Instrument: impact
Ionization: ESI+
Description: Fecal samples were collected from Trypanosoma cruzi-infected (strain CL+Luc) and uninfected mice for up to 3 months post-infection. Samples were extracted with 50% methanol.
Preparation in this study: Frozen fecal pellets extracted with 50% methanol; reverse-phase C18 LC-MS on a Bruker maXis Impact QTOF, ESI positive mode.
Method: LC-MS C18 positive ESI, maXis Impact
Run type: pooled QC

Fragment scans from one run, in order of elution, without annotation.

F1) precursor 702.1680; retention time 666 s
BIG PEAKS, above 25% of base peak: 679.459; 665.443; 563.377; 505.334; 496.331; 460.302; 447.294; 438.288; 433.278; 431.283; 409.269; 402.260; 389.253; 117.095

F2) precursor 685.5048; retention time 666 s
BIG PEAKS, above 25% of base peak: 682.799; 682.465; 682.132; 679.463; 667.457; 621.419; 563.379; 505.336; 467.314; 447.294; 438.290; 409.270; 389.253; 117.095

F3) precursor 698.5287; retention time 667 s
BIG PEAKS, above 25% of base peak: 679.463; 665.447; 621.418; 607.400; 489.322; 460.303; 447.294; 438.292; 433.281; 431.284; 409.270; 402.260; 175.136; 117.096

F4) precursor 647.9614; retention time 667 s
BIG PEAKS, above 25% of base peak: 644.937; 644.693; 525.349; 519.332; 512.336; 511.335; 505.342; 438.289; 409.264; 389.252; 380.253; 175.137; 133.089; 117.096

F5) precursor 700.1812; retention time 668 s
BIG PEAKS, above 25% of base peak: 679.463; 665.442; 621.418; 607.404; 563.374; 505.334; 489.322; 447.293; 438.290; 433.278; 431.280; 389.252; 175.137; 117.096

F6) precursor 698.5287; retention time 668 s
BIG PEAKS, above 25% of base peak: 679.457; 665.444; 607.402; 563.375; 505.336; 460.304; 447.292; 438.292; 433.277; 431.281; 402.260; 389.252; 175.137; 117.096

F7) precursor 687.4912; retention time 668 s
BIG PEAKS, above 25% of base peak: 679.460; 621.419; 563.378; 525.352; 505.335; 496.332; 467.813; 467.309; 447.293; 438.290; 409.270; 389.253; 380.248; 117.095

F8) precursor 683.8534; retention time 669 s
BIG PEAKS, above 25% of base peak: 679.458; 621.420; 563.378; 525.351; 505.336; 496.332; 467.310; 447.294; 438.289; 409.268; 389.252; 380.248; 175.136; 117.096

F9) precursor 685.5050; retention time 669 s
BIG PEAKS, above 25% of base peak: 679.461; 621.416; 563.377; 505.334; 496.330; 467.311; 447.293; 438.792; 438.290; 409.269; 389.253; 380.247; 175.137; 117.095

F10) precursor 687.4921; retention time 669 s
BIG PEAKS, above 25% of base peak: 679.460; 621.417; 563.377; 525.352; 505.337; 496.332; 467.311; 447.294; 438.790; 438.290; 409.270; 389.253; 380.249; 117.096

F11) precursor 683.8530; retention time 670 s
BIG PEAKS, above 25% of base peak: 679.461; 621.417; 563.377; 525.352; 505.336; 496.332; 467.310; 447.294; 438.290; 409.269; 389.253; 380.246; 175.137; 117.096

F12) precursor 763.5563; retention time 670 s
BIG PEAKS, above 25% of base peak: 737.500; 681.435; 621.418; 563.372; 505.335; 497.322; 468.300; 447.294; 410.260; 409.266; 175.138; 157.126; 117.096; 115.079

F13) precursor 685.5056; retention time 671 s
BIG PEAKS, above 25% of base peak: 679.459; 621.418; 563.377; 505.335; 496.333; 467.310; 447.294; 438.791; 438.290; 409.268; 389.253; 380.248; 175.137; 117.095

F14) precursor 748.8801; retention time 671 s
BIG PEAKS, above 25% of base peak: 737.501; 695.455; 621.416; 563.376; 562.371; 533.348; 505.340; 504.326; 447.294; 446.286; 438.289; 175.136; 117.097; 99.085

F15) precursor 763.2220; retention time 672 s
BIG PEAKS, above 25% of base peak: 739.488; 737.503; 679.458; 563.377; 526.346; 468.303; 467.308; 439.281; 391.234; 233.178; 175.137; 157.127; 117.096; 115.080

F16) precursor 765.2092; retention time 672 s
BIG PEAKS, above 25% of base peak: 739.479; 737.500; 679.460; 505.336; 497.320; 468.298; 467.307; 447.294; 439.281; 409.271; 389.255; 175.136; 117.096; 99.086

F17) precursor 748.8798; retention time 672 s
BIG PEAKS, above 25% of base peak: 737.503; 695.454; 621.419; 563.376; 505.334; 504.326; 475.307; 447.291; 446.290; 233.178; 175.138; 157.127; 117.096; 99.086

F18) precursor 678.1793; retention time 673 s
BIG PEAKS, above 25% of base peak: 674.953; 621.417; 563.375; 505.334; 496.334; 467.312; 447.298; 438.289; 409.269; 389.252; 351.227; 175.138; 117.096; 99.086

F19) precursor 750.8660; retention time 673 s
BIG PEAKS, above 25% of base peak: 695.456; 621.416; 505.338; 504.331; 496.334; 475.308; 467.311; 447.294; 446.285; 417.267; 389.252; 388.243; 175.136; 117.096

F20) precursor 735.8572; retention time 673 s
BIG PEAKS, above 25% of base peak: 709.467; 687.138; 686.809; 679.462; 621.416; 511.336; 505.336; 467.313; 453.296; 447.292; 438.290; 175.138; 117.096; 99.086

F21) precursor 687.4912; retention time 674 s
BIG PEAKS, above 25% of base peak: 679.463; 621.420; 563.378; 525.354; 505.337; 496.333; 467.814; 467.312; 447.294; 438.291; 409.270; 389.253; 380.248; 117.096

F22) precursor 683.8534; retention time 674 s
BIG PEAKS, above 25% of base peak: 679.461; 621.421; 563.378; 525.354; 505.337; 496.332; 467.311; 447.295; 438.291; 409.270; 389.254; 380.248; 175.137; 117.096

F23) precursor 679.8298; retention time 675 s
BIG PEAKS, above 25% of base peak: 621.421; 563.378; 505.336; 496.331; 467.313; 447.294; 438.289; 409.271; 389.254; 380.248; 233.179; 175.138; 157.126; 117.096

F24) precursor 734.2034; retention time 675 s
BIG PEAKS, above 25% of base peak: 687.476; 687.135; 686.805; 679.462; 651.431; 621.417; 477.307; 453.296; 424.276; 395.254; 233.179; 175.137; 157.127; 117.095

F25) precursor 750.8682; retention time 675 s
BIG PEAKS, above 25% of base peak: 679.460; 563.378; 505.336; 504.327; 496.337; 475.309; 467.312; 447.298; 446.288; 438.291; 417.269; 389.253; 175.138; 117.097

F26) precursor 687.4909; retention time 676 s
BIG PEAKS, above 25% of base peak: 679.462; 621.422; 563.379; 525.354; 505.337; 496.333; 467.814; 467.313; 447.295; 438.291; 409.270; 389.254; 380.249; 117.096

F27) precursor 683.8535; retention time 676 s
BIG PEAKS, above 25% of base peak: 679.464; 621.421; 563.379; 525.353; 505.337; 496.333; 467.313; 447.295; 438.291; 409.271; 389.254; 380.249; 175.138; 117.096

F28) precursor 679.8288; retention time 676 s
BIG PEAKS, above 25% of base peak: 621.421; 563.378; 505.338; 496.333; 467.308; 447.296; 438.293; 409.270; 389.254; 380.252; 233.179; 186.129; 175.137; 117.096

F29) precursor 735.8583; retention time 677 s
BIG PEAKS, above 25% of base peak: 709.474; 679.462; 621.420; 511.338; 496.337; 482.317; 467.315; 453.296; 447.294; 438.290; 424.275; 419.265; 409.271; 117.097

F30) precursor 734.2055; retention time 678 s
BIG PEAKS, above 25% of base peak: 709.467; 679.460; 651.429; 621.420; 540.358; 511.336; 505.337; 453.295; 447.293; 438.290; 424.274; 419.263; 175.137; 117.096

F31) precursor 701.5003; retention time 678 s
BIG PEAKS, above 25% of base peak: 679.462; 665.443; 621.417; 505.338; 467.312; 460.303; 447.292; 438.290; 433.280; 409.269; 389.253; 380.249; 117.095; 99.085

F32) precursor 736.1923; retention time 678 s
BIG PEAKS, above 25% of base peak: 679.461; 540.360; 511.339; 505.337; 482.318; 467.311; 453.296; 447.293; 438.291; 424.273; 419.263; 409.270; 395.253; 117.096

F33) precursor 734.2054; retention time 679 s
BIG PEAKS, above 25% of base peak: 709.473; 686.804; 679.463; 563.379; 511.338; 505.335; 453.296; 447.294; 438.291; 419.264; 409.272; 389.253; 175.137; 117.095

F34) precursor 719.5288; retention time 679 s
BIG PEAKS, above 25% of base peak: 679.460; 621.418; 505.334; 489.325; 467.309; 460.304; 447.296; 438.290; 433.280; 431.280; 389.254; 380.250; 175.137; 117.096

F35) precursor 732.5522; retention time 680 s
BIG PEAKS, above 25% of base peak: 709.470; 679.458; 651.429; 621.420; 482.318; 477.307; 453.295; 447.298; 409.268; 395.254; 389.254; 175.136; 117.096; 99.086

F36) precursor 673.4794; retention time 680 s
BIG PEAKS, above 25% of base peak: 671.442; 670.431; 621.415; 563.367; 505.335; 447.294; 389.246; 233.177; 175.137; 157.128; 117.096; 108.091; 99.084; 87.050

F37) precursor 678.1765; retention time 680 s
BIG PEAKS, above 25% of base peak: 675.453; 675.201; 674.950; 674.698; 621.421; 563.375; 505.337; 496.333; 447.296; 438.290; 409.268; 389.255; 175.137; 117.095

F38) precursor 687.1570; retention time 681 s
BIG PEAKS, above 25% of base peak: 679.462; 621.420; 563.378; 525.354; 505.336; 496.332; 467.311; 447.295; 438.792; 438.290; 409.270; 389.253; 380.249; 117.096

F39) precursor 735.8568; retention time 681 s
BIG PEAKS, above 25% of base peak: 709.472; 679.465; 621.418; 511.335; 482.314; 467.311; 453.294; 447.294; 438.290; 424.275; 419.263; 409.267; 175.137; 117.096

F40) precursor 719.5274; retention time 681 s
BIG PEAKS, above 25% of base peak: 679.464; 665.443; 518.345; 505.336; 489.323; 467.312; 460.303; 447.294; 431.282; 409.266; 402.261; 186.127; 175.137; 117.096

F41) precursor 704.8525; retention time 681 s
BIG PEAKS, above 25% of base peak: 703.233; 702.977; 702.485; 702.147; 701.814; 701.482; 687.137; 686.805; 679.461; 505.337; 447.295; 438.290
MID-SIZE PEAKS, 5-25%: 409.270; 117.096

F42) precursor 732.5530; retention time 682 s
BIG PEAKS, above 25% of base peak: 709.473; 706.485; 679.460; 563.380; 496.332; 482.319; 453.297; 447.293; 424.273; 419.263; 409.268; 389.254; 175.137; 117.095

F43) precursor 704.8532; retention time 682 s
BIG PEAKS, above 25% of base peak: 703.227; 702.148; 701.814; 701.480; 687.136; 686.805; 679.461; 505.335; 496.333; 467.313; 447.293; 438.289; 389.253; 117.096

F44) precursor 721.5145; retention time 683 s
BIG PEAKS, above 25% of base peak: 679.460; 518.344; 505.337; 496.332; 491.319; 489.321; 467.310; 447.296; 438.288; 431.281; 409.270; 402.260; 389.253; 117.096

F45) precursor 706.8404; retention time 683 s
BIG PEAKS, above 25% of base peak: 687.472; 687.139; 686.807; 679.459; 621.422; 563.374; 505.337; 496.331; 467.313; 447.295; 438.290; 409.270; 389.253; 117.096

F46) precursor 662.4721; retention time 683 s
BIG PEAKS, above 25% of base peak: 562.367; 548.348; 533.346; 497.326; 496.330; 483.312; 475.304; 468.303; 454.293; 446.285; 410.258; 403.253; 175.138; 117.095

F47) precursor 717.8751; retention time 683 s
BIG PEAKS, above 25% of base peak: 679.461; 665.446; 563.378; 496.330; 489.325; 467.310; 460.302; 447.294; 438.290; 431.282; 389.251; 373.241; 175.137; 117.095

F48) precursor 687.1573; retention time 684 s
BIG PEAKS, above 25% of base peak: 685.456; 679.461; 621.418; 563.378; 525.352; 505.335; 496.332; 467.311; 447.294; 438.289; 409.270; 389.254; 380.250; 117.095

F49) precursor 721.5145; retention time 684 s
BIG PEAKS, above 25% of base peak: 679.466; 665.445; 563.378; 505.336; 496.334; 489.322; 460.303; 447.296; 438.290; 433.279; 431.283; 409.269; 402.262; 117.097

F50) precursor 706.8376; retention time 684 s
BIG PEAKS, above 25% of base peak: 679.460; 621.418; 563.376; 525.353; 505.336; 496.332; 467.813; 467.311; 447.293; 438.291; 409.269; 389.253; 380.249; 117.096

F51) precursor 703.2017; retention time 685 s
BIG PEAKS, above 25% of base peak: 679.463; 621.422; 563.379; 525.354; 505.335; 496.332; 467.311; 447.296; 438.291; 409.271; 389.254; 380.249; 175.138; 117.096

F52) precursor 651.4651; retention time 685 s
BIG PEAKS, above 25% of base peak: 649.434; 649.190; 648.431; 621.414; 613.408; 563.367; 533.354; 504.334; 475.311; 446.288; 439.283; 424.269; 417.267; 117.095

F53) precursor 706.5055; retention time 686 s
BIG PEAKS, above 25% of base peak: 679.462; 621.419; 563.380; 525.353; 505.337; 496.333; 467.312; 447.295; 438.291; 409.271; 389.254; 380.249; 175.136; 117.096

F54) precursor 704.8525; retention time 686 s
BIG PEAKS, above 25% of base peak: 679.462; 621.422; 563.378; 525.355; 505.336; 496.333; 467.312; 447.297; 438.291; 409.271; 389.254; 380.248; 175.138; 117.095

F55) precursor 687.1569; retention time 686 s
BIG PEAKS, above 25% of base peak: 685.452; 679.460; 621.421; 563.379; 525.353; 505.336; 496.334; 467.311; 447.296; 438.292; 409.267; 389.256; 380.251; 117.097

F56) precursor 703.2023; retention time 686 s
BIG PEAKS, above 25% of base peak: 679.461; 621.418; 563.379; 525.354; 505.337; 496.333; 467.312; 447.294; 438.292; 409.269; 389.252; 380.249; 175.137; 117.096

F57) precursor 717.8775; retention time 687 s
BIG PEAKS, above 25% of base peak: 679.463; 665.446; 621.420; 505.335; 489.325; 467.311; 460.305; 447.293; 433.280; 431.284; 409.270; 402.261; 389.253; 117.096

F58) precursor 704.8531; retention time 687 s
BIG PEAKS, above 25% of base peak: 679.463; 621.421; 563.379; 525.353; 505.337; 496.334; 467.312; 447.295; 438.291; 409.269; 389.255; 380.249; 175.138; 117.096

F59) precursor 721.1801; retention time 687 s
BIG PEAKS, above 25% of base peak: 679.462; 518.344; 505.337; 467.312; 460.304; 447.293; 438.292; 433.280; 431.285; 409.272; 402.263; 389.254; 175.139; 117.096

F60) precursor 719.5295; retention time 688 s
BIG PEAKS, above 25% of base peak: 679.463; 621.423; 518.346; 505.336; 491.322; 489.328; 467.311; 460.307; 447.294; 438.292; 433.279; 431.284; 175.137; 117.097

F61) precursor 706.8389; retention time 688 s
BIG PEAKS, above 25% of base peak: 679.463; 621.421; 563.377; 525.355; 505.336; 496.333; 467.813; 467.312; 447.295; 438.793; 438.291; 409.270; 389.254; 380.250

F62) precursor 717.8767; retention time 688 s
BIG PEAKS, above 25% of base peak: 679.461; 518.344; 505.336; 489.326; 460.303; 447.296; 438.291; 433.280; 431.284; 409.273; 402.262; 389.254; 175.137; 117.096

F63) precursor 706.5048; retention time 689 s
BIG PEAKS, above 25% of base peak: 679.459; 621.419; 563.377; 525.353; 505.336; 496.330; 467.311; 447.295; 438.792; 438.290; 409.270; 389.253; 380.248; 117.096

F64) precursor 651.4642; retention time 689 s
BIG PEAKS, above 25% of base peak: 649.431; 648.429; 583.393; 490.317; 468.302; 438.286; 417.265; 389.253; 380.246; 226.957; 186.129; 177.117; 175.135; 117.094

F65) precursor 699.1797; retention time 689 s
BIG PEAKS, above 25% of base peak: 679.461; 621.418; 563.377; 525.352; 505.335; 496.331; 467.312; 447.294; 438.288; 409.270; 389.253; 380.248; 175.137; 117.096

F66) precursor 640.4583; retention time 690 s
BIG PEAKS, above 25% of base peak: 637.418; 540.359; 533.352; 525.354; 511.845; 511.337; 504.330; 482.317; 438.284; 419.260; 388.246; 175.135; 117.096; 99.086

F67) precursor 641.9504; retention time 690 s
BIG PEAKS, above 25% of base peak: 640.411; 533.347; 504.329; 475.308; 453.292; 447.293; 446.291; 438.294; 431.281; 424.273; 402.260; 175.137; 117.096; 115.079

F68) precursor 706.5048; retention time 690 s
BIG PEAKS, above 25% of base peak: 679.462; 621.418; 563.378; 525.353; 505.336; 496.332; 467.813; 467.311; 447.294; 438.290; 409.270; 389.253; 380.249; 117.096

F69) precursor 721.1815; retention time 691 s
BIG PEAKS, above 25% of base peak: 665.449; 621.420; 518.345; 505.337; 496.331; 489.326; 467.311; 460.303; 438.292; 433.279; 431.282; 402.262; 380.249; 175.137

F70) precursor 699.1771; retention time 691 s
BIG PEAKS, above 25% of base peak: 679.458; 621.420; 563.379; 525.352; 505.336; 496.331; 467.310; 447.294; 438.290; 409.270; 389.253; 380.250; 175.136; 117.096

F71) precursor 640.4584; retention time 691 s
BIG PEAKS, above 25% of base peak: 637.413; 621.412; 569.382; 540.355; 504.332; 489.323; 482.317; 447.287; 439.283; 424.272; 417.265; 395.256; 175.135; 117.097

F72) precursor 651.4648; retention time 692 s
BIG PEAKS, above 25% of base peak: 649.425; 621.418; 612.413; 563.371; 554.864; 525.846; 525.352; 505.322; 496.337; 467.312; 460.305; 438.286; 433.284; 409.267

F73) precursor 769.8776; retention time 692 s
BIG PEAKS, above 25% of base peak: 679.463; 563.378; 562.374; 533.349; 505.335; 504.331; 475.310; 447.294; 446.290; 438.293; 388.247; 175.138; 117.096; 99.086

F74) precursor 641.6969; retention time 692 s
BIG PEAKS, above 25% of base peak: 563.373; 554.377; 525.861; 518.341; 511.337; 496.330; 489.327; 467.314; 453.296; 438.794; 438.294; 431.282; 424.275; 402.264

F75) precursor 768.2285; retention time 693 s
BIG PEAKS, above 25% of base peak: 737.504; 679.464; 562.371; 504.331; 475.310; 467.309; 447.295; 446.286; 438.292; 417.266; 389.253; 233.179; 175.136; 117.096

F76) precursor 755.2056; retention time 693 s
BIG PEAKS, above 25% of base peak: 737.506; 706.820; 706.490; 706.153; 511.343; 482.315; 467.312; 453.297; 447.294; 438.290; 424.780; 424.277; 395.255; 117.096

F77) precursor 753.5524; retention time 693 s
BIG PEAKS, above 25% of base peak: 706.820; 706.489; 706.154; 621.419; 505.339; 482.319; 467.312; 438.289; 424.276; 409.270; 389.256; 186.129; 175.137; 117.096

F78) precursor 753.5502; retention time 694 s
BIG PEAKS, above 25% of base peak: 737.504; 706.821; 706.481; 706.148; 679.465; 540.358; 482.316; 453.298; 447.291; 438.289; 424.275; 175.136; 157.127; 117.095

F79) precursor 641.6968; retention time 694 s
BIG PEAKS, above 25% of base peak: 621.416; 554.372; 547.366; 505.324; 496.833; 496.329; 467.309; 447.285; 438.286; 389.251; 380.249; 349.186; 133.092; 117.096

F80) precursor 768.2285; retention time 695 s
BIG PEAKS, above 25% of base peak: 737.504; 679.460; 637.415; 621.418; 475.310; 467.316; 447.293; 446.285; 438.286; 417.267; 409.271; 175.137; 157.127; 117.095

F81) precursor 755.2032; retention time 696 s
BIG PEAKS, above 25% of base peak: 737.503; 706.488; 706.151; 525.354; 511.338; 482.318; 467.312; 453.296; 438.288; 424.275; 409.264; 395.253; 175.137; 117.096

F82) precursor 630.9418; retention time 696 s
BIG PEAKS, above 25% of base peak: 628.417; 525.347; 505.332; 490.324; 489.318; 467.307; 461.291; 447.294; 438.289; 409.267; 402.266; 226.955; 158.966; 117.096

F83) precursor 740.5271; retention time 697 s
BIG PEAKS, above 25% of base peak: 737.504; 679.463; 563.377; 518.345; 491.324; 489.319; 460.304; 447.293; 438.291; 433.280; 409.269; 389.255; 373.241; 117.096

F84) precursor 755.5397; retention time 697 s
BIG PEAKS, above 25% of base peak: 737.501; 706.484; 563.380; 525.352; 511.337; 482.818; 482.317; 467.313; 453.297; 447.297; 424.275; 409.268; 175.137; 117.096

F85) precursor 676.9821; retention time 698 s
BIG PEAKS, above 25% of base peak: 674.698; 674.442; 671.449; 605.405; 554.362; 526.349; 461.295; 453.299; 439.278; 438.298; 409.266; 175.136; 133.090; 117.095

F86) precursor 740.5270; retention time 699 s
BIG PEAKS, above 25% of base peak: 737.505; 679.458; 621.423; 505.335; 496.331; 489.322; 467.309; 460.306; 447.294; 438.290; 433.279; 431.283; 409.267; 402.261

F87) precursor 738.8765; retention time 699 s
BIG PEAKS, above 25% of base peak: 679.464; 621.418; 607.399; 563.375; 518.345; 505.334; 467.313; 460.303; 447.295; 438.293; 433.279; 431.277; 389.252; 117.096

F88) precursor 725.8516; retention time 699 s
BIG PEAKS, above 25% of base peak: 707.156; 706.824; 706.486; 706.157; 679.462; 525.355; 505.336; 496.332; 467.312; 447.295; 438.292; 409.269; 389.253; 380.247

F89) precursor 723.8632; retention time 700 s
BIG PEAKS, above 25% of base peak: 721.498; 721.162; 720.829; 706.150; 679.460; 621.418; 505.336; 496.335; 467.310; 447.297; 438.288; 389.253; 175.138; 117.096

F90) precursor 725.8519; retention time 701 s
BIG PEAKS, above 25% of base peak: 706.826; 706.487; 706.152; 679.462; 563.379; 525.353; 496.331; 467.312; 447.292; 438.289; 409.269; 389.253; 380.248; 117.096

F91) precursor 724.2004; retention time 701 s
BIG PEAKS, above 25% of base peak: 721.163; 720.832; 679.459; 563.379; 525.354; 505.335; 496.330; 467.308; 447.295; 438.290; 409.268; 380.250; 175.137; 117.096
